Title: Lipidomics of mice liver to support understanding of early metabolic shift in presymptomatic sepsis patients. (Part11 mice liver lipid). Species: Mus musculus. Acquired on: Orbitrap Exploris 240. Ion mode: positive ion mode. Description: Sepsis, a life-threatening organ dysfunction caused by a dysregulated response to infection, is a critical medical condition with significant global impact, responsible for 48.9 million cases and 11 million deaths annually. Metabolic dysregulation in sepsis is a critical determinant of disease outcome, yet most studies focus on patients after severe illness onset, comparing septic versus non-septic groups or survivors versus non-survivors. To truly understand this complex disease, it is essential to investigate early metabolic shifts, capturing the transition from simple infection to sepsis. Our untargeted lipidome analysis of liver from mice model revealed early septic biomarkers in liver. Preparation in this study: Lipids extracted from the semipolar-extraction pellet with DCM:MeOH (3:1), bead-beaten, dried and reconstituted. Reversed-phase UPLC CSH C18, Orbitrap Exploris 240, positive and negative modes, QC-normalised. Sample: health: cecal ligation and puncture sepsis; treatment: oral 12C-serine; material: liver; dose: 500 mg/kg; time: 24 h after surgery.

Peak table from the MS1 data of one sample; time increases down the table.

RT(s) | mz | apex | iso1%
272 | 823.605 | 2.5e5 | 43
273 | 595.137 | 4.7e5 | 52
273 | 640.195 | 2.8e5 | 50
274 | 778.539 | 4.0e5 | 54
275 | 554.442 | 1.4e6 | 36
275 | 658.439 | 2.5e5 | 50
279 | 900.560 | 1.6e5 | -
282 | 572.438 | 1.4e5 | -
283 | 552.197 | 1.6e6 | 53
283 | 818.590 | 3.0e5 | -
283 | 856.305 | 2.8e5 | -
284 | 371.101 | 8.4e5 | -
284 | 790.247 | 6.6e5 | -
284 | 778.325 | 6.5e5 | -
284 | 817.260 | 5.4e5 | -
284 | 446.121 | 4.6e5 | -
285 | 803.244 | 8.5e5 | -
285 | 792.248 | 5.1e5 | -
285 | 288.922 | 5.0e5 | -
285 | 282.905 | 3.8e5 | -
285 | 227.449 | 3.5e5 | -
285 | 225.043 | 3.3e5 | -
285 | 297.082 | 3.2e5 | -
285 | 389.112 | 2.7e5 | -
285 | 781.187 | 1.0e6 | 77
285 | 299.062 | 8.0e5 | -
285 | 445.120 | 7.9e5 | -
285 | 355.070 | 6.7e5 | -
285 | 360.363 | 5.8e5 | -
285 | 791.249 | 5.4e5 | -
285 | 359.029 | 3.4e5 | -
285 | 482.405 | 3.0e5 | -
285 | 223.063 | 2.9e5 | -
285 | 519.139 | 2.5e5 | -
286 | 203.086 | 1.2e6 | -
286 | 300.145 | 5.5e5 | -
287 | 653.442 | 3.9e5 | -
287 | 713.517 | 3.6e5 | -
287 | 702.214 | 2.8e5 | -
287 | 712.515 | 4.7e5 | -
287 | 350.892 | 3.3e5 | -
287 | 226.891 | 1.5e5 | -
287 | 361.366 | 1.5e5 | -
288 | 778.538 | 1.1e6 | 46
288 | 698.498 | 7.5e5 | 52
288 | 782.496 | 2.4e5 | -
289 | 817.611 | 1.4e5 | -
290 | 838.559 | 5.8e5 | 56
290 | 554.197 | 1.6e5 | 42
291 | 751.619 | 8.3e5 | 49
291 | 376.313 | 4.5e5 | 56
292 | 608.464 | 1.5e5 | 26
294 | 745.154 | 1.7e5 | 58
294 | 783.110 | 1.7e5 | 66
295 | 790.211 | 6.3e5 | 69
297 | 836.199 | 1.8e5 | 78
297 | 430.653 | 1.5e5 | 80
298 | 645.476 | 3.5e5 | 83
301 | 878.569 | 6.0e5 | 58
302 | 786.507 | 7.0e5 | 47
304 | 675.544 | 3.0e5 | 45
304 | 448.391 | 1.7e5 | 32
305 | 429.373 | 4.5e5 | 43
305 | 470.369 | 2.1e5 | 20
306 | 469.365 | 3.6e5 | -
306 | 772.549 | 5.5e5 | 46
306 | 590.481 | 2.6e5 | 37
307 | 736.491 | 1.6e5 | 47
310 | 900.559 | 5.1e5 | 51
311 | 788.544 | 6.4e5 | 43
311 | 672.454 | 1.7e5 | 43
312 | 678.532 | 2.3e5 | 52
314 | 524.330 | 1.7e6 | 34
314 | 523.323 | 1.2e6 | -
314 | 686.181 | 4.2e5 | 67
314 | 932.494 | 1.4e5 | 60
315 | 802.535 | 9.1e5 | 53
315 | 864.506 | 2.0e5 | 68
315 | 645.475 | 2.0e5 | 96
316 | 895.000 | 1.9e5 | -
316 | 784.110 | 2.8e5 | -
317 | 804.226 | 4.7e5 | -
317 | 805.227 | 4.2e5 | 70
317 | 783.110 | 3.3e5 | -
317 | 767.136 | 3.1e5 | 67
317 | 818.241 | 3.1e5 | 61
317 | 785.108 | 2.4e5 | 42
317 | 634.507 | 2.2e5 | 43
317 | 748.547 | 1.8e5 | -
318 | 790.211 | 1.7e6 | 70
318 | 712.491 | 2.5e5 | 54
318 | 701.559 | 6.2e5 | 33
319 | 445.120 | 3.7e5 | 39
319 | 462.147 | 6.1e5 | 38
319 | 830.494 | 5.7e5 | 60
319 | 773.532 | 2.2e5 | 36
320 | 826.536 | 6.3e5 | 54
320 | 790.558 | 5.2e5 | 55
320 | 846.460 | 3.5e5 | 54
320 | 868.440 | 1.9e5 | 62
320 | 852.475 | 1.9e5 | 58
321 | 888.506 | 1.9e5 | 44
321 | 426.431 | 1.7e5 | -
323 | 762.507 | 7.6e5 | 46
323 | 704.522 | 6.6e5 | 43
323 | 684.454 | 3.2e5 | 50
324 | 593.157 | 3.4e5 | 57
324 | 912.197 | 2.7e5 | 75
324 | 712.290 | 1.5e5 | 38
325 | 698.274 | 5.1e5 | -
325 | 699.275 | 3.9e5 | 62
325 | 611.364 | 1.6e5 | 63
327 | 834.528 | 4.2e5 | 55
329 | 419.315 | 1.4e5 | 35
329 | 557.457 | 3.6e5 | 43
329 | 630.546 | 3.4e5 | 46
329 | 837.620 | 2.5e5 | 58
329 | 880.583 | 1.9e5 | 35
330 | 736.492 | 2.6e5 | 59
331 | 599.504 | 1.4e6 | 42
331 | 965.467 | 3.2e5 | 50
331 | 881.515 | 1.5e6 | 51
331 | 897.481 | 8.6e5 | 49
331 | 762.180 | 7.2e5 | 64
331 | 903.497 | 3.4e5 | 57
331 | 818.241 | 2.5e5 | 80
332 | 790.212 | 5.6e5 | 79
332 | 517.903 | 5.5e5 | 80
332 | 804.226 | 1.9e5 | 75
332 | 1034.799 | 1.6e5 | 73
335 | 768.554 | 4.6e5 | 55
336 | 760.493 | 2.2e5 | -
338 | 516.426 | 4.9e5 | 41
338 | 572.489 | 3.4e5 | 34
338 | 537.355 | 3.0e5 | 39
338 | 521.382 | 2.4e5 | -
339 | 544.457 | 5.4e5 | 32
339 | 912.196 | 4.1e5 | 70
339 | 940.229 | 2.4e5 | 82
339 | 558.474 | 2.1e5 | 51
339 | 612.199 | 1.8e5 | 54
339 | 920.541 | 1.7e5 | 52
340 | 914.521 | 3.1e5 | 50
340 | 350.254 | 2.3e5 | -
340 | 968.261 | 2.0e5 | 71
340 | 991.481 | 1.9e5 | -
340 | 225.132 | 1.5e5 | -
340 | 982.509 | 1.5e5 | -
340 | 953.376 | 1.5e5 | -
340 | 928.590 | 1.4e5 | -
341 | 774.564 | 1.3e6 | 46
341 | 907.531 | 5.5e5 | 62
341 | 868.525 | 4.0e5 | 50
341 | 822.460 | 2.5e5 | -
341 | 933.359 | 1.6e5 | -
341 | 202.078 | 1.4e6 | 19
341 | 885.549 | 7.9e5 | 52
341 | 625.519 | 5.6e5 | 50
341 | 698.499 | 4.5e5 | 55
341 | 754.565 | 4.1e5 | 48
341 | 726.530 | 2.3e5 | 59
341 | 941.464 | 1.7e5 | -
341 | 245.100 | 1.4e5 | -
342 | 835.533 | 1.1e6 | 45
342 | 575.503 | 8.3e5 | 43
342 | 857.514 | 7.5e5 | 47
342 | 923.499 | 3.7e5 | 50
342 | 203.086 | 3.0e5 | -
342 | 742.539 | 2.2e5 | 51
342 | 694.521 | 1.6e5 | -
342 | 719.540 | 1.6e5 | -
342 | 929.510 | 1.5e5 | -
343 | 802.536 | 1.1e6 | 44
343 | 752.521 | 5.9e5 | 42
343 | 812.523 | 4.7e5 | 59
343 | 371.240 | 4.0e5 | -
343 | 806.498 | 3.5e5 | 51
343 | 873.481 | 3.1e5 | 59
343 | 818.510 | 2.7e5 | 48
343 | 880.588 | 1.9e5 | -
343 | 394.316 | 1.5e5 | -
343 | 704.779 | 1.4e5 | -
343 | 719.289 | 2.5e5 | -
343 | 714.214 | 2.0e5 | -
343 | 879.496 | 1.6e5 | 57
344 | 742.245 | 5.0e5 | -
344 | 743.245 | 3.9e5 | 71
344 | 826.536 | 1.7e5 | 61
344 | 800.456 | 1.5e5 | -
345 | 557.457 | 2.1e5 | 36
345 | 836.199 | 3.7e5 | 68
345 | 865.229 | 1.4e5 | 58
347 | 810.528 | 6.4e5 | 44
349 | 912.197 | 5.8e5 | 79
349 | 940.228 | 2.9e5 | 87
349 | 968.260 | 2.8e5 | 87
350 | 689.559 | 9.3e5 | 43
352 | 654.247 | 2.9e5 | 51
353 | 601.519 | 2.4e5 | -
353 | 878.575 | 1.3e6 | 46
353 | 861.549 | 3.2e5 | 49
353 | 883.531 | 2.7e5 | -
353 | 899.497 | 1.7e5 | -
355 | 760.513 | 4.4e5 | 49
355 | 368.389 | 1.5e5 | -
355 | 517.902 | 3.5e5 | 66
355 | 743.379 | 1.5e5 | -
355 | 953.041 | 1.5e5 | -
356 | 840.507 | 8.6e5 | 51
356 | 791.212 | 2.9e5 | -
356 | 792.209 | 2.8e5 | -
356 | 809.520 | 2.7e5 | -
356 | 970.465 | 2.0e5 | -
356 | 227.175 | 1.5e5 | -
356 | 762.180 | 8.7e5 | 55
356 | 912.515 | 4.9e5 | 59
356 | 908.493 | 4.3e5 | 49
356 | 776.030 | 4.1e5 | -
356 | 397.754 | 2.8e5 | 80
356 | 876.504 | 2.6e5 | 60
356 | 814.606 | 2.5e5 | 70
356 | 863.510 | 2.3e5 | -
356 | 558.421 | 1.6e5 | -
356 | 394.316 | 1.5e5 | -
357 | 794.509 | 1.7e6 | 46
357 | 846.523 | 6.5e5 | 52
357 | 940.512 | 3.8e5 | 43
357 | 836.493 | 3.4e5 | 58
357 | 784.570 | 3.0e5 | -
357 | 779.037 | 2.7e5 | -
357 | 748.309 | 2.0e5 | -
357 | 556.442 | 1.6e5 | -
358 | 790.212 | 3.9e5 | -
358 | 830.479 | 2.5e5 | -
358 | 775.525 | 2.5e5 | 73
358 | 767.545 | 2.1e5 | -
358 | 898.476 | 1.9e5 | -
358 | 892.468 | 1.8e5 | -
358 | 283.175 | 1.6e5 | -
358 | 824.532 | 1.4e5 | -
358 | 976.482 | 2.7e5 | -
358 | 734.051 | 2.4e5 | -
358 | 750.548 | 2.1e5 | -
358 | 331.248 | 1.6e5 | -
358 | 593.157 | 1.6e5 | -
358 | 462.733 | 1.5e5 | -
359 | 572.437 | 1.6e5 | -
360 | 557.454 | 1.9e5 | -
361 | 892.531 | 1.7e5 | -
362 | 764.520 | 2.0e5 | -
362 | 620.523 | 1.7e5 | -
362 | 864.511 | 3.0e5 | 84
362 | 760.222 | 1.7e5 | -
362 | 787.529 | 1.6e5 | -
363 | 844.525 | 7.2e5 | 54
363 | 818.511 | 6.7e5 | -
363 | 810.503 | 5.9e5 | 49
363 | 890.521 | 3.1e5 | 68
363 | 344.228 | 1.9e5 | -
364 | 856.585 | 1.4e6 | 56
364 | 702.214 | 7.3e5 | -
364 | 902.574 | 6.8e5 | 60
364 | 686.187 | 4.0e5 | -
364 | 796.550 | 3.4e5 | -
364 | 743.212 | 2.6e5 | -
364 | 896.537 | 2.0e5 | -
364 | 440.358 | 1.9e5 | -
364 | 820.513 | 2.2e5 | -
364 | 361.366 | 1.5e5 | -
365 | 703.215 | 6.3e5 | 59
365 | 685.187 | 4.3e5 | -
365 | 595.137 | 2.9e5 | -
365 | 596.221 | 1.4e5 | -
366 | 818.569 | 1.5e6 | 58
366 | 227.450 | 2.7e5 | -
366 | 625.520 | 1.5e5 | -
366 | 299.062 | 3.2e5 | -
366 | 236.168 | 2.6e5 | -
366 | 242.121 | 2.4e5 | -
366 | 818.209 | 2.1e5 | -
366 | 892.539 | 1.5e5 | -
367 | 866.265 | 4.0e5 | -
367 | 223.064 | 2.4e5 | -
367 | 601.519 | 2.2e5 | -
368 | 872.181 | 1.1e6 | -
368 | 268.978 | 3.8e5 | -
368 | 359.028 | 3.5e5 | -
368 | 819.208 | 3.1e5 | -
368 | 856.204 | 2.5e5 | -
368 | 747.517 | 2.0e5 | -
368 | 227.175 | 1.6e5 | -
368 | 871.180 | 1.2e6 | -
368 | 815.212 | 9.5e5 | -
368 | 877.262 | 7.7e5 | -
368 | 203.086 | 7.4e5 | -
368 | 891.277 | 7.2e5 | -
368 | 556.442 | 3.0e5 | -
368 | 575.503 | 2.9e5 | -
368 | 468.389 | 2.5e5 | -
368 | 212.565 | 2.1e5 | -
368 | 258.098 | 2.1e5 | -
368 | 445.120 | 1.8e5 | -
369 | 816.213 | 8.0e5 | 80
369 | 764.547 | 6.2e5 | 58
369 | 851.145 | 6.0e5 | 77
369 | 864.267 | 5.0e5 | 82
369 | 851.337 | 4.0e5 | -
369 | 688.491 | 3.7e5 | 40
369 | 389.397 | 3.4e5 | -
369 | 884.279 | 2.2e5 | -
369 | 769.500 | 2.0e5 | -
369 | 788.481 | 1.8e5 | -
369 | 720.538 | 1.7e5 | -
369 | 308.025 | 1.7e5 | -
370 | 878.574 | 7.0e5 | 58
370 | 851.166 | 4.9e5 | -
370 | 355.070 | 4.4e5 | -
370 | 760.489 | 3.8e5 | -
370 | 857.202 | 2.7e5 | -
370 | 225.043 | 2.0e5 | -
370 | 212.815 | 1.6e5 | -
370 | 354.285 | 1.4e5 | -
370 | 873.179 | 8.8e5 | 55
370 | 820.575 | 1.7e5 | -
370 | 470.369 | 1.5e5 | -
370 | 220.935 | 1.4e5 | -
372 | 718.539 | 4.6e5 | 47
372 | 760.222 | 2.0e5 | -
373 | 764.515 | 2.3e5 | -
374 | 762.820 | 1.4e5 | -
375 | 626.216 | 9.6e5 | 56
375 | 519.138 | 1.5e5 | -
375 | 751.583 | 3.3e5 | 42
376 | 582.473 | 6.6e5 | 33
376 | 790.562 | 2.0e5 | -
376 | 688.184 | 1.7e5 | -
376 | 660.488 | 1.6e5 | -
376 | 841.511 | 1.5e5 | -
377 | 595.136 | 7.0e5 | -
377 | 724.145 | 6.1e5 | 68
377 | 810.530 | 5.9e5 | -
377 | 756.465 | 2.4e5 | -
377 | 411.263 | 1.7e5 | -
377 | 426.343 | 1.6e5 | -
377 | 778.536 | 1.6e6 | 43
377 | 685.187 | 8.3e5 | -
377 | 723.144 | 7.1e5 | -
377 | 744.261 | 7.0e5 | 70
377 | 686.188 | 6.1e5 | -
377 | 596.137 | 5.3e5 | 39
377 | 934.512 | 3.8e5 | -
377 | 794.510 | 3.1e5 | 60
377 | 864.515 | 2.7e5 | -
377 | 791.542 | 2.2e5 | 81
377 | 708.170 | 2.1e5 | -
377 | 996.480 | 1.8e5 | -
377 | 758.277 | 1.7e5 | -
378 | 890.576 | 6.8e5 | 54
378 | 687.184 | 4.4e5 | -
378 | 938.531 | 3.9e5 | -
378 | 777.234 | 2.6e5 | -
378 | 801.544 | 2.5e5 | 108
378 | 763.071 | 2.2e5 | -
378 | 841.626 | 2.2e5 | -
378 | 874.549 | 1.9e5 | -
379 | 866.523 | 9.0e5 | -
379 | 872.539 | 5.5e5 | 76
379 | 889.527 | 2.8e5 | -
379 | 856.491 | 2.2e5 | -
379 | 902.519 | 2.1e5 | -
379 | 514.395 | 1.7e5 | -
379 | 283.175 | 1.5e5 | -
379 | 820.525 | 1.5e6 | 54
379 | 750.507 | 9.1e5 | 49
379 | 740.546 | 6.0e5 | 35
379 | 836.200 | 5.8e5 | 72
379 | 760.565 | 3.2e5 | -
379 | 410.762 | 3.1e5 | -
379 | 681.471 | 2.8e5 | -
379 | 862.509 | 2.7e5 | 62
379 | 707.168 | 2.7e5 | -
379 | 805.050 | 2.0e5 | -
379 | 475.741 | 1.8e5 | -
379 | 728.704 | 1.7e5 | -
379 | 554.176 | 1.7e5 | -
379 | 851.544 | 1.6e5 | -
380 | 726.530 | 8.0e5 | 54
380 | 966.527 | 3.5e5 | 67
380 | 840.624 | 2.8e5 | -
380 | 935.514 | 2.5e5 | -
380 | 222.112 | 2.2e5 | -
380 | 939.537 | 2.0e5 | -
380 | 904.591 | 2.0e5 | 70
380 | 864.231 | 1.9e5 | -
380 | 1002.499 | 1.8e5 | -
380 | 350.254 | 1.8e5 | -
380 | 368.425 | 1.6e5 | -
380 | 394.353 | 1.5e5 | -
381 | 867.524 | 4.4e5 | -
381 | 848.516 | 1.8e5 | -
